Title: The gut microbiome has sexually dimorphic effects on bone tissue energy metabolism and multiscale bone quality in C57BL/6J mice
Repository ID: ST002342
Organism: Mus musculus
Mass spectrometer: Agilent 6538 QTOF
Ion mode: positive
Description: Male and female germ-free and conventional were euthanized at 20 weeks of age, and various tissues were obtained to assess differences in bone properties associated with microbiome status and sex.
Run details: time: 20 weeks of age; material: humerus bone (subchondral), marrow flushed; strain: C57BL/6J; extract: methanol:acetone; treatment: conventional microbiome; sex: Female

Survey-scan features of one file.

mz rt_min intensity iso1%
137.073 4.84 1.1e4 -
170.028 4.86 5.0e4 -
702.536 4.86 3.6e4 37
805.411 4.86 3.5e4 -
700.519 4.86 2.0e4 -
789.433 4.86 1.6e4 -
422.189 4.86 1.4e4 -
263.143 4.86 1.0e4 -
132.075 4.88 1.4e6 5
154.056 4.88 8.3e4 -
136.045 4.88 7.4e4 -
114.065 4.88 5.5e4 -
740.507 4.88 2.6e4 -
414.202 4.88 2.4e4 -
406.214 4.88 2.1e4 -
285.124 4.88 1.7e4 -
875.613 4.88 1.3e4 -
453.164 4.88 1.2e4 -
744.545 4.91 7.8e4 43
746.558 4.91 3.4e4 41
115.048 4.91 1.1e4 -
782.500 4.91 1.0e4 -
718.528 4.93 3.7e4 51
716.515 4.93 3.2e4 41
376.187 4.93 3.1e4 -
730.566 4.93 1.6e4 -
120.078 4.95 3.9e5 10
136.074 4.95 1.1e5 10
103.053 4.95 7.7e4 -
123.042 4.95 5.7e4 -
165.050 4.95 4.7e4 -
166.083 4.95 2.9e4 -
119.048 4.95 2.7e4 -
118.082 4.95 2.1e4 -
107.045 4.95 2.0e4 -
203.135 4.95 1.9e4 -
147.041 4.95 1.6e4 -
785.646 4.95 1.6e4 -
704.547 4.95 1.6e4 48
208.112 4.95 1.5e4 -
131.046 4.95 1.2e4 -
229.149 4.97 9.9e4 -
133.028 4.97 1.8e4 -
393.323 4.97 1.8e4 53
230.155 4.97 1.4e4 -
172.130 5.00 3.5e4 -
192.155 5.00 1.5e4 -
148.038 5.00 1.3e4 -
100.109 5.02 7.5e4 8
148.059 5.04 2.2e4 -
169.983 5.04 1.4e4 -
365.293 5.07 5.5e4 20
130.048 5.07 3.9e4 -
192.020 5.07 2.3e4 -
229.976 5.07 1.6e4 -
174.143 5.07 1.3e4 -
137.106 5.07 1.0e4 -
102.053 5.09 6.4e4 -
214.003 5.09 2.3e4 -
220.090 5.09 1.3e4 -
485.351 5.09 1.1e4 -
428.227 5.11 4.0e4 39
436.209 5.11 2.5e4 -
833.464 5.11 2.0e4 44
849.434 5.11 1.2e4 -
130.084 5.13 1.5e4 -
288.068 5.13 1.0e4 -
874.490 5.13 1.0e4 -
836.530 5.16 1.0e5 54
858.517 5.16 2.4e4 62
164.028 5.16 1.5e4 -
126.019 5.16 1.0e4 -
357.209 5.18 3.8e4 21
122.068 5.18 3.6e4 -
124.086 5.20 1.4e6 8
138.101 5.20 1.0e5 10
834.519 5.20 1.7e4 52
152.115 5.20 1.2e4 -
144.045 5.20 1.0e4 -
812.533 5.22 5.4e4 49
840.564 5.22 1.8e4 49
150.012 5.22 1.2e4 -
814.546 5.27 2.4e4 41
810.522 5.29 1.3e4 58
116.069 5.32 1.2e5 8
160.031 5.32 1.9e4 -
138.052 5.34 1.6e4 -
788.534 5.36 4.6e4 46
450.237 5.36 4.1e4 44
877.485 5.36 1.6e4 53
458.228 5.36 1.4e4 57
790.547 5.38 5.5e4 46
194.112 5.38 5.2e4 15
207.010 5.41 2.6e4 -
566.342 5.43 1.6e4 36
156.039 5.47 3.9e4 -
258.146 5.52 1.0e4 -
130.048 5.54 7.6e4 9
191.038 5.54 6.7e4 7
158.114 5.54 3.2e4 -
464.308 5.54 1.6e4 -
466.326 5.57 3.4e4 32
140.066 5.59 1.0e5 6
144.099 5.59 6.4e4 8
385.267 5.59 1.7e4 32
530.319 5.59 1.3e4 -
480.239 5.59 1.3e4 -
526.290 5.61 1.6e5 30
502.284 5.61 6.2e4 28
438.289 5.61 5.5e4 25
548.264 5.61 2.8e4 -
472.754 5.61 1.7e4 44
361.269 5.61 1.2e4 -
921.514 5.61 1.2e4 55
526.282 5.63 1.3e5 35
257.141 5.63 8.1e4 -
524.265 5.63 1.2e4 -
118.082 5.68 1.1e6 6
480.300 5.68 3.9e4 27
504.297 5.70 3.4e4 27
482.314 5.72 1.9e5 26
933.532 5.75 1.7e4 57
651.526 5.75 1.5e4 52
476.269 5.75 1.2e4 -
627.526 5.77 8.6e4 44
909.534 5.77 7.6e4 50
454.283 5.77 5.5e4 24
887.555 5.77 2.8e4 55
925.509 5.77 1.1e4 52
931.516 5.79 2.1e4 49
494.264 5.84 4.0e4 48
502.253 5.84 1.1e4 -
885.537 5.84 1.0e4 61
603.523 5.86 1.3e4 46
878.557 5.88 2.7e4 56
124.082 5.91 1.2e6 -
451.160 5.91 3.0e4 -
192.097 5.91 1.7e4 -
880.568 5.91 1.4e4 51
866.578 5.91 1.0e4 -
854.559 5.93 3.3e4 47
473.140 5.93 2.2e4 -
838.552 5.93 1.8e4 -
790.566 5.95 8.0e4 48
812.543 5.95 1.2e4 -
842.574 5.95 1.2e4 -
124.963 5.95 1.1e4 -
834.589 5.97 1.2e6 53
856.574 5.97 1.3e5 51
766.569 5.97 3.4e4 -
872.547 5.97 2.9e4 47
852.538 5.97 1.8e4 -
848.603 5.97 1.5e4 -
810.591 6.00 9.1e5 49
832.571 6.00 2.3e5 46
830.555 6.00 2.1e5 50
838.623 6.00 5.9e4 46
820.573 6.00 4.9e4 50
818.591 6.00 2.3e4 -
848.546 6.00 2.0e4 -
814.556 6.00 1.5e4 -
806.556 6.02 2.9e6 49
828.542 6.02 3.2e5 51
792.582 6.02 6.7e4 48
844.515 6.02 5.1e4 49
795.601 6.02 3.4e4 -
782.559 6.04 1.5e6 48
804.542 6.04 2.1e5 48
796.611 6.04 8.1e4 47
824.642 6.04 1.8e4 -
784.574 6.06 4.9e5 41
768.583 6.06 1.6e5 47
778.526 6.06 1.9e4 -
786.592 6.09 1.2e6 45
788.602 6.09 5.6e5 43
772.609 6.11 1.1e5 46
774.621 6.11 4.8e4 -
760.572 6.13 2.9e6 42
758.560 6.13 2.0e6 45
780.546 6.13 2.7e5 51
770.590 6.13 6.3e4 -
798.527 6.13 5.0e4 -
764.596 6.13 3.9e4 -
746.596 6.16 4.7e5 43
732.542 6.16 3.8e5 42
744.582 6.16 2.7e5 40
718.565 6.16 6.4e4 43
754.523 6.16 6.2e4 48
766.560 6.16 4.1e4 -
734.557 6.18 3.1e6 42
756.540 6.18 5.0e5 44
478.320 6.18 6.3e4 -
772.512 6.18 5.3e4 50
749.611 6.18 4.7e4 -
730.529 6.18 3.3e4 -
812.543 6.18 2.8e4 -
720.580 6.20 6.8e5 41
742.562 6.20 9.5e4 38
728.509 6.20 5.7e4 42
814.497 6.20 1.5e4 -
706.534 6.22 3.1e5 45
692.552 6.22 4.5e4 37
159.073 6.25 1.5e4 -
538.293 6.27 3.8e4 53
174.143 6.27 1.2e4 -
138.101 6.29 6.5e4 -
881.600 6.29 1.6e4 -
137.106 6.29 1.0e4 -
546.279 6.29 1.0e4 -
853.574 6.31 7.2e4 49
790.547 6.31 1.3e4 49
909.534 6.31 1.2e4 -
427.292 6.34 4.9e4 46
100.109 6.34 2.1e4 -
875.556 6.34 2.0e4 57
526.306 6.34 1.3e4 -
627.526 6.34 1.3e4 44
220.064 6.38 1.3e4 -
105.951 6.41 1.4e4 -
133.928 6.47 1.3e4 -
560.300 6.50 3.1e4 54
230.092 6.50 1.8e4 -
186.100 6.50 1.7e4 -
127.028 6.50 1.4e4 -
398.332 6.54 3.5e4 -
813.673 6.56 7.2e5 48
835.654 6.56 1.5e5 46
435.302 6.56 3.7e4 50
398.839 6.56 1.9e4 -
399.339 6.56 1.9e4 -
851.629 6.56 1.8e4 54
811.661 6.59 4.1e5 52
833.645 6.59 8.1e4 41
801.674 6.59 4.4e4 50
434.294 6.59 3.8e4 -
785.646 6.59 3.4e4 51
434.801 6.59 2.1e4 -
436.304 6.59 1.9e4 -
799.657 6.59 1.9e4 65
433.294 6.59 1.7e4 54
823.654 6.59 1.2e4 -
849.616 6.59 1.0e4 -
787.655 6.61 1.8e5 54
809.641 6.61 5.4e4 48
385.328 6.61 1.8e4 53
783.629 6.61 1.4e4 -
759.633 6.63 8.6e4 55
728.565 6.63 1.3e4 -
707.588 6.63 1.3e4 -
731.601 6.68 5.1e5 43
753.577 6.68 9.2e4 46
344.158 6.68 6.2e4 -
357.294 6.68 3.8e4 -
729.579 6.68 2.9e4 -
717.577 6.68 2.7e4 44
357.800 6.68 1.8e4 -
393.261 6.68 1.2e4 -
703.569 6.70 2.1e6 42
725.546 6.70 3.5e5 42
343.281 6.70 1.2e5 43
184.070 6.70 1.0e5 -
366.137 6.70 9.4e4 19
380.246 6.70 5.5e4 40
264.262 6.70 4.7e4 -
701.551 6.70 4.1e4 48
379.243 6.70 3.5e4 48
400.758 6.70 2.2e4 42
730.529 6.70 1.7e4 94
502.494 6.70 1.7e4 -
300.169 6.70 1.7e4 -
399.756 6.70 1.4e4 -
382.113 6.70 1.2e4 -
279.072 6.70 1.2e4 -
265.269 6.70 1.1e4 -
447.327 6.70 1.0e4 -
689.554 6.72 3.5e4 -
370.241 6.72 3.4e4 54
371.239 6.72 2.3e4 -
381.243 6.72 2.2e4 -
358.136 6.72 2.2e4 -
582.319 6.72 2.0e4 -
732.033 6.72 1.5e4 -
783.503 6.72 1.3e4 -
363.268 6.72 1.2e4 -
793.464 6.72 1.1e4 -
380.117 6.75 4.4e4 -
608.386 6.75 1.3e4 -
719.563 6.77 7.7e4 33
308.102 6.79 1.7e4 -
580.357 6.81 2.0e4 -
100.956 6.86 3.7e4 -
124.963 6.88 2.3e4 -
480.338 6.88 1.6e4 -
568.330 6.93 3.8e5 33
590.311 6.93 1.2e5 36
570.346 6.93 4.1e4 23
604.326 6.93 2.5e4 44
524.361 6.95 5.7e5 28
546.344 6.95 1.9e5 30
544.330 6.95 1.1e5 33
566.317 6.95 2.5e4 32
562.318 6.95 2.4e4 -
240.095 6.95 1.3e4 -
522.348 6.97 1.2e5 28
281.658 6.97 1.0e4 -
542.311 7.00 3.3e4 33
510.352 7.00 1.6e4 -
496.331 7.02 1.0e6 25
518.318 7.02 3.0e5 27
520.331 7.02 1.2e5 30
104.104 7.02 7.9e4 -
534.291 7.02 3.4e4 -
312.021 7.02 3.2e4 -
314.027 7.02 1.8e4 -
239.234 7.02 1.1e4 -
267.642 7.04 3.1e4 28
494.319 7.06 1.9e4 -
510.383 7.09 1.7e4 -
133.928 7.09 1.3e4 -
468.303 7.11 1.1e4 -
626.342 7.13 1.8e4 53
482.353 7.15 5.7e4 -
100.953 7.15 3.9e4 -
504.336 7.15 1.5e4 -
133.924 7.15 1.2e4 -
126.961 7.15 1.2e4 -
220.100 7.18 2.0e4 -
131.927 7.27 2.1e4 -
175.118 7.27 1.1e4 -
648.352 7.34 1.3e4 69
670.365 7.54 1.0e4 77
156.074 7.68 1.2e4 -
214.915 7.74 1.5e4 -
130.084 7.74 1.0e4 -
110.067 7.77 5.8e4 10
109.073 7.77 2.0e4 -
241.125 7.84 1.8e4 -
188.914 7.88 1.8e4 -
483.927 7.90 1.1e4 76
138.101 8.09 2.7e4 -
498.604 8.09 1.1e4 73
513.279 8.24 1.1e4 82
109.940 8.40 6.9e4 -
122.961 8.43 7.5e4 7
527.951 8.43 1.3e4 77
113.961 8.58 1.1e4 -
542.627 8.61 1.2e4 96
136.927 8.68 3.6e4 -
557.299 8.77 1.0e4 91
571.976 8.95 1.0e4 72
280.090 9.22 2.0e4 11
104.104 9.24 1.2e5 6
258.107 9.24 3.5e4 12
118.919 9.24 3.5e4 -
101.948 10.70 7.5e4 -
138.097 10.72 1.5e4 -
138.101 10.90 1.4e4 -
138.097 11.01 1.5e4 -
100.953 11.29 1.1e4 -
138.097 11.54 1.3e4 -
138.097 11.79 1.3e4 -
138.101 12.38 1.2e4 14
138.101 12.92 1.2e4 -
113.006 17.85 1.3e4 -
194.932 17.96 1.2e4 -
106.001 18.32 7.1e4 4
104.005 18.44 3.3e4 -
131.999 18.76 2.4e4 -
122.961 18.91 1.1e5 -
141.953 18.98 1.1e4 -
109.940 19.12 1.1e5 -
113.961 19.16 1.6e4 -
112.954 19.23 1.2e4 -
124.082 20.14 1.9e4 -
124.082 20.87 1.7e4 -
164.925 22.02 1.1e4 -
107.965 22.09 4.3e4 -
124.082 22.18 1.7e6 8
147.087 22.21 1.2e4 -
138.097 22.23 2.0e5 9
166.128 22.23 2.2e4 13
152.115 22.25 2.8e4 11
217.097 22.25 1.3e4 -
243.936 22.46 1.1e4 -
284.326 22.61 2.0e4 24
137.106 22.73 1.9e4 -
218.915 22.84 1.1e4 -
200.950 22.86 1.3e4 -
216.918 22.91 3.0e4 -
420.882 22.93 1.1e4 -
138.097 22.98 6.8e4 -
217.103 23.07 1.0e4 -
420.882 23.30 1.2e4 -
362.917 23.36 2.2e4 -
608.866 23.39 1.3e4 -
692.827 23.45 1.1e4 -
540.878 23.66 1.2e4 -
760.812 23.66 1.1e4 -
974.801 23.68 1.1e4 -
137.110 24.23 1.5e4 -
702.859 24.27 1.5e4 -
138.097 24.41 4.1e4 -
138.101 24.66 3.6e4 -
